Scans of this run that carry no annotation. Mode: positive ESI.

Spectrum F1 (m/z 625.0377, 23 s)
393.9703 3
455.9889 2
477.9897 4
540.0057 11
558.0162 4
622.0286 100
623.0322 17

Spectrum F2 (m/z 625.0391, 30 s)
393.9700 3
455.9889 2
475.9928 3
477.9888 5
540.0060 12
558.0186 4
622.0287 100
623.0317 17

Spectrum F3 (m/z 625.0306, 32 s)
393.9715 2
475.9938 3
477.9897 4
540.0065 12
558.0167 4
622.0289 100
623.0320 17

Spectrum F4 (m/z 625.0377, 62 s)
393.9713 3
475.9948 2
477.9893 4
540.0057 11
558.0176 4
622.0293 100
623.0312 19

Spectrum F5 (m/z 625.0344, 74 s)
393.9726 3
455.9862 2
475.9944 2
477.9900 4
540.0052 11
558.0179 4
622.0286 100
623.0322 17

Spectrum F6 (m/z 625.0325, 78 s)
393.9703 2
455.9868 2
475.9943 2
477.9890 4
540.0070 11
558.0161 3
622.0282 100
623.0317 18

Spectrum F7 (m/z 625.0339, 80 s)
393.9715 2
455.9871 2
475.9924 2
477.9889 4
540.0065 13
558.0164 3
622.0291 100
623.0320 18

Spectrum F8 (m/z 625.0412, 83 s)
393.9702 2
455.9893 3
475.9917 3
477.9875 4
540.0071 12
558.0175 3
622.0291 100
623.0322 17

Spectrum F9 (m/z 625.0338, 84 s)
393.9703 2
455.9874 2
475.9947 3
477.9910 4
540.0059 10
558.0156 3
622.0289 100
623.0316 18

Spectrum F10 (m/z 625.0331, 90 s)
393.9708 3
455.9872 3
475.9954 3
477.9899 5
540.0060 13
558.0168 4
622.0288 100
623.0311 18

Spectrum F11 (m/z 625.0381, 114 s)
393.9717 2
455.9878 2
475.9949 2
477.9902 4
540.0066 12
558.0162 4
622.0285 100
623.0317 18

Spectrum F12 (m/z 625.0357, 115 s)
393.9713 3
475.9920 2
477.9904 4
540.0062 11
558.0179 4
622.0287 100
623.0309 19

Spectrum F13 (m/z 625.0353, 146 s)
393.9723 3
475.9945 2
477.9894 5
540.0064 12
558.0155 4
622.0287 100
623.0317 17

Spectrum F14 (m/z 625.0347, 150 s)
393.9716 2
475.9943 2
477.9909 4
540.0068 11
558.0169 4
622.0289 100
623.0319 17

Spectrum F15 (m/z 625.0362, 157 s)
393.9708 3
455.9863 2
475.9942 3
477.9891 5
540.0057 11
558.0187 4
622.0286 100
623.0322 18

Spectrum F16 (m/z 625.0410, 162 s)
393.9704 3
455.9886 2
475.9942 3
477.9899 4
540.0063 13
558.0172 3
622.0292 100
623.0316 18

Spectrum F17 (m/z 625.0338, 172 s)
393.9725 3
455.9862 2
477.9902 4
540.0073 11
558.0163 4
622.0284 100
623.0320 18

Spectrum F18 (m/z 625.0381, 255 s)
393.9714 2
455.9872 2
475.9951 2
477.9899 4
540.0063 11
558.0156 3
622.0287 100
623.0317 18

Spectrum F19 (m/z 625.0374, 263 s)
393.9713 3
455.9875 2
475.9953 2
477.9899 5
540.0062 12
558.0186 3
622.0292 100
623.0314 18

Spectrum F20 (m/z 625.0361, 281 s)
393.9698 2
455.9887 2
475.9948 3
477.9902 4
540.0052 12
558.0184 4
622.0286 100
623.0312 18

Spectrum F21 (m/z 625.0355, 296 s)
393.9698 3
455.9876 2
475.9926 3
477.9908 5
540.0068 12
558.0179 4
622.0287 100
623.0320 17

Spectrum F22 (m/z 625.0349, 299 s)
393.9698 2
475.9931 3
477.9898 5
540.0060 11
558.0166 3
622.0286 100
623.0307 17

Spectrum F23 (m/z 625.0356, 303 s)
393.9707 2
455.9865 2
475.9921 3
477.9904 5
540.0062 12
558.0183 3
622.0287 100
623.0312 19

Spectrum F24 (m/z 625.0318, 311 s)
393.9706 3
455.9883 2
475.9951 2
477.9902 3
540.0074 11
558.0155 4
622.0289 100
623.0314 18

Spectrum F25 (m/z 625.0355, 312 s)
393.9701 2
475.9934 2
477.9893 4
540.0064 12
558.0173 4
622.0286 100
623.0312 18

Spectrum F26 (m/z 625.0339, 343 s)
393.9701 2
455.9871 2
475.9957 3
477.9901 5
540.0052 12
558.0193 4
622.0291 100
623.0316 17

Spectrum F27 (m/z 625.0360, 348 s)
393.9695 3
455.9867 3
475.9935 3
477.9907 5
540.0057 12
558.0172 5
622.0290 100
623.0312 18

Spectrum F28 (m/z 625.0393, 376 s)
393.9705 2
455.9879 2
477.9907 3
540.0059 11
558.0168 3
622.0284 100
623.0323 18

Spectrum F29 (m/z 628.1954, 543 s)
223.0640 37
225.0435 21
267.0024 12
285.0104 30
299.0615 32
355.0694 100
356.0694 38
357.0693 16
359.0280 21
371.1006 19

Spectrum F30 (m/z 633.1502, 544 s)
223.0656 5
225.0582 8
283.2672 4
285.0146 4
299.0617 9
300.0643 7
355.0706 5
357.0666 13
358.0738 5
633.1489 100

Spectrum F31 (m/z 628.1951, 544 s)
223.0625 32
225.0410 24
267.0000 15
281.0532 14
285.0080 19
299.0609 31
355.0713 100
356.0690 28
359.0302 16
371.1007 16

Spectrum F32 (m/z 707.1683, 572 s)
223.0652 3
299.0738 3
300.0639 3
355.0696 7
356.0731 5
357.0674 7
361.0275 3
373.0994 3
431.0866 2
707.1681 100

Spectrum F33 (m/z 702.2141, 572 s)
223.0634 43
285.0092 24
299.0618 44
341.0175 18
355.0695 100
356.0728 37
357.0671 23
359.0276 45
371.1018 25
429.0883 21

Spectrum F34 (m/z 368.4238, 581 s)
284.2958 34
285.3008 7
324.3279 9
366.3754 7
368.4262 100

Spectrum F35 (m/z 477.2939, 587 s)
80.9487 6
147.1174 24
177.0116 7
251.0461 5
253.0430 100
254.0461 18
309.1052 52
310.1065 13
365.1659 21
461.2621 6

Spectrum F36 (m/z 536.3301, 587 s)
253.0417 56
282.2792 77
283.2832 22
299.3044 18
309.1047 94
310.1102 10
365.1670 100
366.1724 14
421.2307 21
499.2761 25

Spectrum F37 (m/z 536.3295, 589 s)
253.0426 24
281.2943 22
282.2803 100
283.2874 17
299.3051 20
309.1074 27
365.1665 20
426.7989 8
453.7859 7
499.2772 16

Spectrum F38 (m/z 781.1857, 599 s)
281.0499 4
285.0087 4
299.0628 7
300.0610 4
355.0723 10
356.0692 8
357.0672 11
359.0267 4
373.1003 4
781.1866 100

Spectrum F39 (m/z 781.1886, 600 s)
281.0506 4
299.0636 7
300.0600 6
301.0569 6
355.0714 11
356.0707 11
357.0674 15
359.0277 6
360.0281 5
781.1856 100

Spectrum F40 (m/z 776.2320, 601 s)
223.0636 38
281.0517 20
285.0100 24
299.0621 41
355.0702 100
356.0703 32
357.0663 19
359.0275 39
371.1028 33
429.0882 23

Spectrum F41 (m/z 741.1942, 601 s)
147.0661 27
149.0447 34
167.0566 30
239.0963 29
281.0510 41
299.0615 100
300.0628 31
341.0173 32
355.0680 31
359.0285 51

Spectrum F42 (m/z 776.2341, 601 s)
223.0629 43
281.0512 26
285.0063 22
299.0610 37
355.0707 100
356.0724 42
357.0664 30
359.0306 37
371.0992 26
429.0934 20

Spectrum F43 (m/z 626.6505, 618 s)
190.9025 9
355.0689 6
413.9828 8
479.9912 6
541.0049 11
559.0214 6
622.0306 8
623.0339 100
624.0344 88
625.0318 14

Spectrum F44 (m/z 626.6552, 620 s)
190.9033 7
478.9954 6
540.0041 8
541.0110 18
542.0182 10
559.0126 9
622.0313 5
623.0320 100
624.0335 69
625.0370 10

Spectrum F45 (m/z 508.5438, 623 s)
254.2473 5
336.7995 5
408.7813 5
427.3413 7
508.5452 100

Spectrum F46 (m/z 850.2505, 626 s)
223.0633 20
281.0510 18
285.0108 18
299.0618 27
355.0704 100
356.0711 37
357.0661 20
359.0276 24
371.1017 35
429.0868 22

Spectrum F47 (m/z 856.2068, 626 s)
190.9016 18
299.0637 14
343.0157 9
355.0696 21
356.0717 26
357.0692 30
361.0239 12
371.0963 13
372.0995 10
856.2019 100

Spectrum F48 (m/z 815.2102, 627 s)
149.0444 23
221.0845 30
239.0950 31
281.0502 20
285.0083 19
299.0635 48
355.0712 100
356.0710 36
357.0673 20
359.0273 19

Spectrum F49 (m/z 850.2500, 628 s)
223.0634 19
285.0118 15
299.0630 24
355.0697 100
356.0706 31
357.0677 18
359.0277 28
371.1017 37
372.1005 16
429.0888 28

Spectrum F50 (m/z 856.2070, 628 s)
190.9009 14
223.0637 11
299.0624 19
300.0616 13
355.0698 41
356.0744 9
357.0711 41
358.0650 18
361.0331 12
856.2104 100

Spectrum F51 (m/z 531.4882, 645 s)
336.8011 10
363.7897 5
379.8036 5
381.7963 5
406.7785 5
408.7897 9
529.4088 6
531.4828 100

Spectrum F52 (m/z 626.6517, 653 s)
225.0424 6
290.9208 5
456.9883 5
478.0011 6
478.9977 5
541.0076 15
542.0234 5
623.0289 100
624.0361 74
625.0373 9

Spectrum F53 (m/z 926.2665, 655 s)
223.0635 19
299.0616 25
355.0677 100
356.0709 32
357.0664 25
359.0283 36
371.1018 52
372.1018 18
429.0894 35
430.0909 17

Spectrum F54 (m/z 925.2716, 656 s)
223.0641 17
299.0619 24
355.0711 100
356.0690 31
357.0681 19
359.0287 28
371.1013 36
429.0898 29
430.0894 15
922.0167 22

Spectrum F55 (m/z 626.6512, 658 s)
190.9027 10
456.9860 7
477.9852 6
540.0099 6
541.0074 12
542.0153 6
622.0250 7
623.0331 100
624.0368 67
625.0333 13

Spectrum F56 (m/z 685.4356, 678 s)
685.4348 100
685.5429 1

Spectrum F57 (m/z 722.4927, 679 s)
495.2683 7
496.2717 3
551.3319 10
552.3340 5
607.3911 11
608.3885 3
663.4512 5
664.4617 3
685.4351 100
686.4372 34

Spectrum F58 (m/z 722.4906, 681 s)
495.2654 14
496.2805 3
551.3307 11
552.3309 2
607.3859 6
608.3951 3
663.4507 8
664.4556 3
685.4368 100
686.4365 28

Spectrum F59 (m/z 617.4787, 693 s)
413.9837 6
415.9724 4
455.9868 8
477.9922 10
540.0077 34
558.0193 9
559.5184 100
560.5207 50
561.5197 7
615.5759 11

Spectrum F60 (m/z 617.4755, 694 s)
415.9721 3
455.9872 4
475.9938 4
477.9876 5
540.0039 19
558.0175 8
559.5171 100
560.5193 28
561.5266 7
615.5768 12

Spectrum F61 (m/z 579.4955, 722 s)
90.9760 7
132.9888 7
158.9645 7
216.9229 14
218.9174 6
242.8484 6
353.2781 6
576.4120 10
577.4127 6
579.4961 100

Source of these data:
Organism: Acinonyx jubatus
Acquired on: maXis
Preparation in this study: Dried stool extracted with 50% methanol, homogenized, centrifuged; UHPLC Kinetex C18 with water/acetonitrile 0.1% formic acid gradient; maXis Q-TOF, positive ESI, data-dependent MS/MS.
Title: SEED - Cheetah diet / liver necrosis study
